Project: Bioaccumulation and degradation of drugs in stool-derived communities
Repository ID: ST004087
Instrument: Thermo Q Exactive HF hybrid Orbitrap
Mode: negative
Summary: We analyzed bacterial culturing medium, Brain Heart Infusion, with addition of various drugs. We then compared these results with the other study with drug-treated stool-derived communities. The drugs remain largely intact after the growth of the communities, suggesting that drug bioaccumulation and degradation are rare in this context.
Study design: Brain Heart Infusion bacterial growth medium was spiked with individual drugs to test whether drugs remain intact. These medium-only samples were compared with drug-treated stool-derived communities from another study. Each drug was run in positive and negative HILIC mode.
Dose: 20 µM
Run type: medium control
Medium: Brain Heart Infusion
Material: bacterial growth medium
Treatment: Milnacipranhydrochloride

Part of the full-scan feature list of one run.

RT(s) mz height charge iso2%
109 224.114 6.3e5 - -
109 350.143 2.6e5 - -
109 294.028 2.1e5 - -
109 312.166 1.8e5 - -
109 424.209 1.3e5 - -
110 143.045 1.1e6 1 -
110 241.083 5.4e5 - -
110 245.078 5.1e5 1 -
110 254.125 1.8e5 - -
110 212.104 1.3e5 - -
110 184.061 7.0e5 - -
110 169.061 1.9e5 - -
110 142.995 1.5e5 - -
111 425.241 9.9e5 1 -
111 313.114 4.7e5 - -
111 197.056 1.8e5 - -
111 255.072 5.2e5 1 -
111 99.044 3.9e5 - -
111 174.933 2.2e5 - -
111 154.062 1.4e5 - -
111 298.054 1.4e5 - -
111 89.024 1.4e6 - -
111 275.039 3.6e5 - -
111 215.049 3.3e5 - -
111 101.004 1.4e5 - -
112 119.034 7.5e5 1 -
112 745.358 7.3e5 1 15
112 261.088 2.7e5 - -
112 245.114 2.5e5 - -
112 494.201 1.6e5 - -
112 508.278 1.3e5 - -
112 200.056 2.9e5 - -
112 209.104 1.9e5 - -
112 485.262 1.6e5 1 -
112 327.168 1.3e5 - -
113 389.157 6.1e5 1 -
113 229.119 4.9e5 - -
113 519.210 3.7e5 1 -
113 375.152 3.2e5 1 -
113 455.167 1.5e5 - -
113 352.152 1.5e5 - -
113 350.130 1.3e5 - -
114 356.256 1.2e6 1 -
114 191.001 1.1e6 1 -
114 231.044 1.0e6 1 -
114 164.057 7.0e5 - -
114 426.150 5.6e5 1 -
114 209.049 5.0e5 - -
114 389.097 4.9e5 1 -
114 588.269 4.5e5 1 -
114 348.133 3.6e5 - -
114 338.099 2.1e5 - -
114 376.224 1.6e5 - -
114 514.198 1.3e5 - -
114 152.057 1.4e6 1 -
114 124.062 7.4e5 - -
114 551.215 3.9e5 1 -
114 419.113 2.0e5 - -
114 370.198 1.4e5 - -
114 540.268 1.5e6 1 -
114 336.120 1.0e6 1 -
114 518.226 4.9e5 1 -
115 427.137 6.7e5 1 -
115 373.034 3.4e5 - -
115 401.119 2.0e5 - -
115 271.111 1.6e5 - -
115 271.145 4.9e5 - -
115 303.060 3.6e5 - -
115 108.019 3.5e5 - -
115 441.199 3.5e5 1 -
115 296.956 2.9e5 - -
115 505.267 2.8e5 - -
115 584.367 2.6e5 - -
115 228.069 2.6e5 - -
115 552.199 2.3e5 - -
115 226.145 2.2e5 - -
115 477.197 2.1e5 - -
115 113.806 2.1e5 - -
115 135.970 2.0e5 - -
115 265.065 1.9e5 - -
115 416.204 1.9e5 - -
115 325.081 1.8e5 - -
115 479.062 1.6e5 - -
115 459.156 1.4e5 - -
115 487.241 1.3e5 - -
115 402.152 1.3e5 - -
115 396.117 1.3e5 - -
115 464.190 1.3e5 - -
116 263.081 1.2e6 1 30
116 265.019 1.2e6 - -
116 429.145 8.5e5 1 -
116 152.023 6.8e5 - -
116 157.036 5.6e5 - -
116 353.068 4.7e5 - -
116 311.065 3.5e5 - -
116 285.084 3.5e5 - -
116 386.157 3.0e5 - -
116 113.803 2.6e5 - -
116 82.953 2.5e5 - -
116 566.284 2.3e5 1 -
116 167.001 2.3e5 - -
116 404.183 2.1e5 - -
116 214.021 2.0e5 - -
116 430.183 1.7e5 - -
116 351.093 1.7e5 - -
116 209.012 1.6e5 - -
116 84.950 1.5e5 - -
116 267.010 1.4e5 - -
116 328.115 1.4e5 - -
116 152.986 1.2e6 - -
116 361.162 1.0e6 1 -
116 228.101 7.6e5 - -
116 472.194 7.1e5 1 -
116 172.097 5.7e5 - -
116 466.148 5.0e5 - -
116 175.024 4.3e5 - -
116 425.205 3.9e5 - -
116 132.056 3.9e5 - -
116 363.168 3.5e5 - -
116 385.148 2.5e5 - -
116 315.081 2.2e5 - -
116 323.106 1.8e5 - -
116 303.120 1.7e5 - -
116 204.070 1.7e5 - -
116 381.019 1.7e5 - -
116 263.058 1.6e5 - -
116 273.109 1.5e5 - -
116 331.022 1.5e5 - -
116 112.039 1.4e5 - -
116 363.029 1.4e5 - -
116 116.071 9.5e5 1 -
116 200.092 8.0e5 - -
116 188.092 6.2e5 - -
116 61.987 5.8e5 - -
116 202.072 5.8e5 - -
116 429.200 5.4e5 - -
116 327.029 3.9e5 - -
116 194.012 2.6e5 - -
116 180.033 2.4e5 - -
116 248.080 2.0e5 - -
116 184.117 1.9e5 - -
116 317.007 1.7e5 - -
116 281.025 1.4e5 - -
116 349.013 1.3e5 - -
117 293.114 5.9e5 - -
117 629.237 4.8e5 1 -
117 174.040 3.6e5 - -
117 295.091 2.4e5 - -
117 521.226 2.1e5 - -
117 390.240 1.9e5 - -
117 181.017 1.7e5 - -
117 262.120 1.3e5 - -
117 201.088 1.3e6 1 -
117 101.024 7.7e5 - -
117 494.179 2.4e5 - -
117 572.273 2.2e5 - -
117 428.108 1.7e5 - -
117 602.321 1.3e5 - -
118 570.352 2.9e5 1 -
118 173.071 2.4e5 - -
118 323.092 1.5e5 - -
118 252.948 1.9e5 - -
118 181.098 1.6e5 - -
119 225.061 1.1e6 - -
119 154.980 3.7e5 - -
119 311.140 3.6e5 - -
119 290.071 3.5e5 1 -
119 185.056 2.6e5 - -
119 393.098 2.1e5 - -
119 381.152 1.8e5 - -
119 275.059 1.7e5 - -
119 163.061 1.6e5 - -
119 255.072 1.2e6 1 -
119 158.045 1.1e6 1 -
119 338.110 7.8e5 1 -
119 71.013 3.7e5 - -
119 213.034 3.5e5 - -
119 219.077 3.4e5 - -
119 283.120 3.3e5 - -
119 439.293 3.1e5 - -
119 198.077 2.5e5 - -
119 296.100 2.3e5 - -
119 182.068 1.7e5 - -
119 123.056 1.6e5 - -
119 205.052 1.3e5 - -
119 313.114 9.6e5 - -
119 285.113 4.3e5 - -
119 477.247 3.3e5 - -
119 114.055 3.1e5 - -
119 325.152 2.3e5 - -
119 349.060 1.7e5 - -
119 271.130 1.7e5 - -
119 187.018 1.3e5 - -
119 411.189 1.3e5 - -
120 368.194 4.2e5 - -
120 456.233 4.2e5 1 -
120 363.129 3.1e5 - -
120 378.217 2.7e5 - -
120 522.304 2.6e5 - -
120 248.024 2.5e5 - -
